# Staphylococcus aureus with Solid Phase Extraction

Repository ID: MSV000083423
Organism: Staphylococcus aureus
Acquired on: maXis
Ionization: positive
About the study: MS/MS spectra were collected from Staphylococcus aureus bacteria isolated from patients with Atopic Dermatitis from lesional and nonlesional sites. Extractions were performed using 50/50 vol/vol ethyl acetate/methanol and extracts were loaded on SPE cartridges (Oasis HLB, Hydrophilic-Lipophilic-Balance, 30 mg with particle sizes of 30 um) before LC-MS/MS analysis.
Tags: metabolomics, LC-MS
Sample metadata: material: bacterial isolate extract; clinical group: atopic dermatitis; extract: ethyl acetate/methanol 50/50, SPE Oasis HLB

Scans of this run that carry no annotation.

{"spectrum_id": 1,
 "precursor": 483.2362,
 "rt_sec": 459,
 "mz": [142.9403, 177.0720, 242.2722, 247.1066, 268.9139, 311.0985, 319.1037, 392.1707, 431.4167, 481.1755, 483.2376],
 "intensity": [201, 25, 67, 51, 24, 54, 49, 46, 24, 47, 999]}

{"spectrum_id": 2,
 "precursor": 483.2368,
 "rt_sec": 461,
 "mz": [142.9391, 304.9703, 325.0764, 329.2468, 346.1088, 360.7138, 370.7416, 383.2986, 483.2387],
 "intensity": [326, 171, 167, 155, 72, 72, 227, 72, 999]}

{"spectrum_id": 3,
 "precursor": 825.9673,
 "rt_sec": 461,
 "mz": [198.9724, 227.9232, 257.0189, 325.2098, 340.9215, 358.8741, 401.1899, 479.1375, 483.2341, 503.2771, 526.2548, 544.7680, 693.9468, 694.4536, 767.4802, 768.4908, 822.0338, 825.9627],
 "intensity": [322, 85, 125, 103, 139, 115, 107, 120, 115, 132, 85, 85, 103, 93, 303, 159, 117, 999]}

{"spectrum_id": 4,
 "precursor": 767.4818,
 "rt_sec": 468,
 "mz": [182.9773, 198.9756, 216.9859, 287.1946, 315.2392, 402.2258, 423.1916, 429.2456, 453.2490, 497.2309, 578.3362, 591.5479, 593.5612, 619.4232, 651.4167, 676.6051, 693.4813, 767.4789],
 "intensity": [187, 999, 266, 341, 169, 176, 212, 144, 93, 219, 230, 137, 216, 129, 93, 101, 101, 956]}

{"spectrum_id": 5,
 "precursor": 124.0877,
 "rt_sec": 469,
 "mz": [102.2551, 124.0871],
 "intensity": [21, 999]}

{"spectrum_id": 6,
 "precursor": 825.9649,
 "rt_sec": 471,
 "mz": [157.1197, 198.9666, 228.9020, 266.0687, 282.9059, 293.1439, 300.9020, 382.2930, 442.0186, 470.9161, 497.2061, 505.9499, 565.5379, 582.9429, 767.4769, 767.5012, 768.4666, 825.9669],
 "intensity": [161, 121, 161, 123, 145, 126, 171, 123, 137, 129, 126, 123, 123, 123, 153, 179, 142, 999]}

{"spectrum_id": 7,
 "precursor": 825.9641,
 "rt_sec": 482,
 "mz": [209.0798, 228.9386, 245.9021, 247.8992, 260.9210, 263.9086, 305.1032, 326.8914, 337.8879, 419.9386, 449.9117, 451.2097, 528.1522, 551.5001, 621.1751, 712.9504, 767.4912, 768.4606],
 "intensity": [452, 504, 530, 452, 356, 313, 425, 425, 565, 330, 399, 486, 347, 686, 504, 512, 999, 565]}

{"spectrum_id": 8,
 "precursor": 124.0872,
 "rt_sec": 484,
 "mz": [123.0930, 124.0359, 124.0569, 124.0877],
 "intensity": [51, 73, 153, 999]}

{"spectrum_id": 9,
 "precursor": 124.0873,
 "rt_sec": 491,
 "mz": [123.9667, 124.0311, 124.0625, 124.0885],
 "intensity": [50, 64, 64, 999]}

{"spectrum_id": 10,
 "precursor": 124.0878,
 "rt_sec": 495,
 "mz": [123.0790, 124.0490, 124.0881, 124.1291],
 "intensity": [79, 115, 999, 25]}

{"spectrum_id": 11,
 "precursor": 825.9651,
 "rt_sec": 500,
 "mz": [242.9041, 263.8997, 266.8773, 285.2528, 288.9212, 300.9802, 337.9050, 349.0768, 358.9009, 397.7702, 556.0268, 581.9344, 693.9627, 737.3881, 767.4836, 821.5246, 823.5158, 825.9683],
 "intensity": [150, 231, 124, 129, 139, 160, 150, 176, 124, 139, 147, 118, 108, 118, 297, 105, 124, 999]}

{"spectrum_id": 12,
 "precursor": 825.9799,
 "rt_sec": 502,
 "mz": [164.9294, 175.0034, 198.9719, 263.9061, 299.2694, 315.2145, 336.8958, 358.9112, 384.9585, 426.1855, 429.9369, 464.8028, 487.1090, 540.1061, 551.4811, 581.9350, 763.4591, 767.4825],
 "intensity": [586, 521, 695, 456, 565, 663, 423, 467, 608, 489, 456, 521, 543, 445, 663, 728, 445, 999]}
